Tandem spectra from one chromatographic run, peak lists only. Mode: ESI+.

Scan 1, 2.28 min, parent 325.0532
strong (>30%): 279.021
medium (5-30%): 261.010 302.037 284.026 297.032 320.048

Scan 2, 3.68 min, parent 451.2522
strong (>30%): 177.089 207.099 283.152
medium (5-30%): 253.141 329.192 301.162
weak (<5%): 89.060

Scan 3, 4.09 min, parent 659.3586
strong (>30%): 177.088 207.099 283.151
medium (5-30%): 163.073 253.141 269.135 301.162 239.126

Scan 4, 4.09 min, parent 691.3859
strong (>30%): 177.089 207.099 283.152
medium (5-30%): 163.073 253.141 239.125 301.162 269.137
weak (<5%): 377.216

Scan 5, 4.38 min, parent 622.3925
strong (>30%): 535.324
medium (5-30%): 622.393 335.184 563.318 548.357 519.327
weak (<5%): 223.130

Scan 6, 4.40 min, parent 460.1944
strong (>30%): 391.147
medium (5-30%): 414.163 373.136 409.157 396.152

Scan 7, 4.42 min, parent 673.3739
strong (>30%): 177.089 207.099 283.152
medium (5-30%): 301.162 253.140

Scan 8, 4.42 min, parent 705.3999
strong (>30%): 177.089 207.099 283.152
medium (5-30%): 301.162
weak (<5%): 253.141 377.214

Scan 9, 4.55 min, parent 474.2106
strong (>30%): 405.162
medium (5-30%): 387.152 428.178 423.173
weak (<5%): 410.168 351.129

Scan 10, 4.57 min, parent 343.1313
strong (>30%): 343.133 163.075
medium (5-30%): 105.034 159.804 109.101
weak (<5%): 143.986 96.053

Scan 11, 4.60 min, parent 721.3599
strong (>30%): 405.163 601.362
medium (5-30%): 387.152 699.329 423.174 583.353 447.189 250.990 428.179 619.370
weak (<5%): 681.313 232.978

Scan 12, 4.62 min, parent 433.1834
strong (>30%): 405.162 387.151
medium (5-30%): 423.172 428.179 119.086 351.129
weak (<5%): 378.144 369.140 120.089

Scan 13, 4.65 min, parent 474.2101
strong (>30%): 405.162 387.152
medium (5-30%): 428.178 423.173 410.167
weak (<5%): 369.140 351.129

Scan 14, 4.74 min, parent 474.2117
strong (>30%): 405.162 387.152
medium (5-30%): 428.178 423.173 410.168 369.141 351.128

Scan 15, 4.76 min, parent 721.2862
strong (>30%): 97.029 237.011
medium (5-30%): 409.024 329.058 721.291 391.014 313.272 405.163 387.150 195.000
weak (<5%): 703.277

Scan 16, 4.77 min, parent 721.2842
strong (>30%): 97.029 237.010 409.024
medium (5-30%): 329.057 387.150 405.163 391.016 313.273 703.286 91.906
weak (<5%): 244.891

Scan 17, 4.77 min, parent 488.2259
strong (>30%): 419.178 401.168
medium (5-30%): 437.188 442.194 252.145 470.348 424.185 365.144
weak (<5%): 383.155

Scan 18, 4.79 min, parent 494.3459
strong (>30%): 407.277 494.346
medium (5-30%): 391.282

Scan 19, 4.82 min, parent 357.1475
strong (>30%): 357.147
medium (5-30%): 220.935 90.977
weak (<5%): 259.232 154.955

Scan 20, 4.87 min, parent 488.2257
strong (>30%): 419.178 401.167
medium (5-30%): 437.189 442.194 424.183 383.156 365.144

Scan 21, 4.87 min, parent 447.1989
strong (>30%): 409.312 401.168 419.178
medium (5-30%): 437.188 383.156 365.147 411.318 326.306
weak (<5%): 442.194 424.180

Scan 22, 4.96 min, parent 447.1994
strong (>30%): 401.168 419.178
medium (5-30%): 383.157 424.182 365.144 326.307

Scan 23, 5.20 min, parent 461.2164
strong (>30%): 415.183 433.195
medium (5-30%): 397.174 438.196 415.132 379.166 91.904 289.719
weak (<5%): 75.087

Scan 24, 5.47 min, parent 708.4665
strong (>30%): 587.393 708.467 211.094 605.403 621.397
medium (5-30%): 591.388 140.068 236.149

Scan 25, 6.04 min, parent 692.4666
strong (>30%): 605.402 692.470
medium (5-30%): 100.076 537.418 633.399 91.904 389.264 589.414
weak (<5%): 648.483 520.404 113.060 217.144 604.731

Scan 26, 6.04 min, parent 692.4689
strong (>30%): 605.403 692.472
medium (5-30%): 100.076 537.416 589.402 633.394 351.178 239.126
weak (<5%): 648.483 645.493 113.060 85.028

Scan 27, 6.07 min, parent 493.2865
strong (>30%): 97.029 493.287
medium (5-30%): 195.000 237.010 164.989

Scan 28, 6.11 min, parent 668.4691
strong (>30%): 547.397 668.471 140.068 581.400 565.408
medium (5-30%): 551.393

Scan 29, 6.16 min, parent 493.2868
strong (>30%): 97.029 493.287
medium (5-30%): 195.000 237.011 164.989

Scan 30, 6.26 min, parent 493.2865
strong (>30%): 97.029 493.287
medium (5-30%): 195.000 237.011 164.989

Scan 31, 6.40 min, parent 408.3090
strong (>30%): 270.243 214.180 408.309
medium (5-30%): 242.212

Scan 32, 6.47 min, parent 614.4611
strong (>30%): 614.464 236.149 460.406
medium (5-30%): 390.299 376.233 227.201 91.902 133.086 144.102 91.907 357.366 602.804
weak (<5%): 103.847

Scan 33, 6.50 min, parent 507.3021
strong (>30%): 97.029 507.303
medium (5-30%): 195.000 237.011
weak (<5%): 164.990 104.968 219.000

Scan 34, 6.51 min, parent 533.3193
strong (>30%): 255.021 97.029
medium (5-30%): 237.011 195.000

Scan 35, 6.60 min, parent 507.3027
strong (>30%): 97.028 507.303
medium (5-30%): 195.000 237.010 164.989

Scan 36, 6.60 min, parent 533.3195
strong (>30%): 255.021 97.029
medium (5-30%): 195.000 237.011

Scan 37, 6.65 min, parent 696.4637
strong (>30%): 575.393 225.110
medium (5-30%): 609.394 579.388 337.162 193.084 236.150 140.068 288.923 91.903
weak (<5%): 556.188 379.264

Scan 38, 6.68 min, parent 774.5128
strong (>30%): 687.445 774.515
medium (5-30%): 293.136 405.189 113.060 730.523
weak (<5%): 715.439

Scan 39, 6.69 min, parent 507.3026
strong (>30%): 97.029 507.303
medium (5-30%): 195.000 237.010 164.989

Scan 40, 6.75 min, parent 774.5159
strong (>30%): 687.445
medium (5-30%): 774.515 293.136 405.189 671.451 715.435 236.150
weak (<5%): 730.526

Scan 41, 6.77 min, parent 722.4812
strong (>30%): 601.408 225.110 722.481
medium (5-30%): 635.413 193.084 605.403 337.162 140.068 619.420 265.141 417.298

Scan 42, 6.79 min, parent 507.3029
strong (>30%): 97.028 507.303
medium (5-30%): 195.000 237.010 164.989

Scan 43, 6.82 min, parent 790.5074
strong (>30%): 669.435 321.168
medium (5-30%): 703.440 673.429 433.221 361.199 389.266 140.068
weak (<5%): 601.409 415.208

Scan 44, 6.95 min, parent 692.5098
strong (>30%): 605.441 692.507
medium (5-30%): 458.383 589.440 633.433 113.060 323.185

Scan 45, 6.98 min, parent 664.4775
strong (>30%): 577.406 664.475
medium (5-30%): 523.474 590.440 377.267 605.398 561.409 95.086
weak (<5%): 268.264 81.070 97.101

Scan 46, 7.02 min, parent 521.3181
strong (>30%): 97.029 521.319 195.000
medium (5-30%): 237.010 164.989 219.000
weak (<5%): 104.968

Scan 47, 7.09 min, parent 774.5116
strong (>30%): 687.445 321.168
medium (5-30%): 433.219
weak (<5%): 113.060

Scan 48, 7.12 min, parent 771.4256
strong (>30%): 771.430
medium (5-30%): 195.003 369.142 629.295 482.227
weak (<5%): 511.278 439.259 188.069 727.404 481.269 297.121 624.365 436.223 311.137 580.337 355.163 577.520 743.436

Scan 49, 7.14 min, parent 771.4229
strong (>30%): 771.429 195.003
medium (5-30%): 369.142 629.294 482.227
weak (<5%): 727.400 511.278 577.521 439.258 624.363 436.220 311.137 297.121 95.086 355.162 481.268 188.068 580.335

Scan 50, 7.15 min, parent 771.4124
strong (>30%): 195.003
medium (5-30%): 369.143 577.520 629.296 482.227
weak (<5%): 95.085 511.278 599.500

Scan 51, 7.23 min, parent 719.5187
strong (>30%): 632.450 719.519
medium (5-30%): 616.456 113.060 660.442 507.350 598.447
weak (<5%): 417.299 378.759 85.029 437.720

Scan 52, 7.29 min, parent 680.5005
strong (>30%): 593.402 680.508 236.150 446.385
medium (5-30%): 498.379 144.102 225.110 480.370 391.282 606.439 113.060 418.282
weak (<5%): 115.086 584.842

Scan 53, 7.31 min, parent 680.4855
strong (>30%): 593.401 446.384
medium (5-30%): 236.150 498.377 391.281 225.110 144.102 113.060 418.281 606.439
weak (<5%): 480.366

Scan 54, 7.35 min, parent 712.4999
strong (>30%): 591.424 236.150
medium (5-30%): 140.068 625.428 353.194 595.419 241.142 500.391 482.389 391.285 293.724 634.694 351.291 108.106 129.015 98.001
weak (<5%): 81.070 77.097

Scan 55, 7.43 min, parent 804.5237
strong (>30%): 683.451 307.152
medium (5-30%): 419.205 687.441 717.454 347.183 804.533 701.460 401.193 417.298
weak (<5%): 123.907

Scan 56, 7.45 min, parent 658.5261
strong (>30%): 658.527 236.150
medium (5-30%): 392.264 374.254 502.415 144.102 484.405
weak (<5%): 474.380 236.174 526.069 278.234 188.167 293.703 454.327 437.028 111.118

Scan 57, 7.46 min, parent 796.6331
strong (>30%): 760.609 236.150 498.379
medium (5-30%): 480.369 144.102

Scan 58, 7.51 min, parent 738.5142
strong (>30%): 617.440 738.522 140.068
medium (5-30%): 706.494 236.150 621.437 651.445 353.195 241.141 470.312 417.299 91.903 468.260 474.386 433.033 635.450
weak (<5%): 340.356 447.860

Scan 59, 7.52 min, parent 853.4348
strong (>30%): 220.035 785.449 377.145 232.129
medium (5-30%): 134.019 475.260 564.303 610.383 665.294 333.120 395.155 91.903 198.976 768.895 609.213
weak (<5%): 102.003 234.039 95.868

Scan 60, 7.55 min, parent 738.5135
strong (>30%): 617.440 738.516 140.068
medium (5-30%): 651.446 706.491 621.434 236.149 353.194 417.299 470.313 635.450 241.141 474.380 281.172 468.261 335.184 144.102 209.115

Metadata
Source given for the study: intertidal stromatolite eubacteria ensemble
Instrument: Q Exactive
Preparation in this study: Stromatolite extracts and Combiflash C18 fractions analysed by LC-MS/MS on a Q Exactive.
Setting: intertidal pool
Dataset: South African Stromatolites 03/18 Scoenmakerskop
